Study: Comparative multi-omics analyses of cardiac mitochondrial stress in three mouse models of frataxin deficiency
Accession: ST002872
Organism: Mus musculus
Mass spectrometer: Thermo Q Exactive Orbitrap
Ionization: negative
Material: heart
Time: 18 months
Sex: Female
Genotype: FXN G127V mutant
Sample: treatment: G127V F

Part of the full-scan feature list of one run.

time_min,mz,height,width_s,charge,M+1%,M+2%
12.36,453.065,4.9e4,12,-,-,-
12.36,168.991,4.9e4,13,-,-,-
12.36,361.018,4.5e4,12,-,-,-
12.36,387.117,4.2e4,13,-,-,-
12.36,448.004,3.3e4,10,-,-,-
12.36,409.043,3.1e4,15,-,-,-
12.36,203.067,2.8e4,13,-,-,-
12.36,230.078,2.7e4,10,-,-,-
12.36,508.012,1.7e4,8,-,-,-
12.36,197.057,1.7e4,26,-,-,-
12.36,121.004,1.5e4,18,-,-,-
12.36,192.958,1.4e4,12,-,-,-
12.38,435.054,9.3e4,10,-,-,-
12.38,261.016,2.6e4,10,-,-,-
12.38,223.020,2.3e4,17,-,-,-
12.38,379.028,1.8e4,9,-,-,-
12.38,665.214,1.6e4,12,-,-,-
12.38,147.024,1.5e4,13,-,-,-
12.38,290.945,1.5e4,8,-,-,-
12.38,273.023,1.4e4,8,-,-,-
12.38,137.967,1.3e4,8,-,-,-
12.40,628.056,4.3e4,10,-,-,-
12.40,109.007,4.0e4,8,-,-,-
12.40,150.001,4.0e4,32,-,-,-
12.40,186.041,3.2e4,26,-,-,-
12.40,558.077,2.9e4,5,-,-,-
12.40,177.048,2.4e4,13,-,-,-
12.40,119.039,2.0e4,13,-,-,-
12.40,143.054,1.9e4,15,-,-,-
12.40,144.038,1.8e4,56,-,-,-
12.40,391.033,1.7e4,15,-,-,-
12.40,110.044,1.5e4,10,-,-,-
12.40,129.024,1.3e4,6,-,-,-
12.43,591.074,4.4e4,8,-,-,-
12.43,384.050,3.2e4,15,-,-,-
12.43,774.068,3.0e4,9,-,-,-
12.43,130.014,2.2e4,56,-,-,-
12.43,467.035,1.8e4,6,-,-,-
12.43,106.041,1.8e4,27,-,-,-
12.43,166.054,1.7e4,18,-,-,-
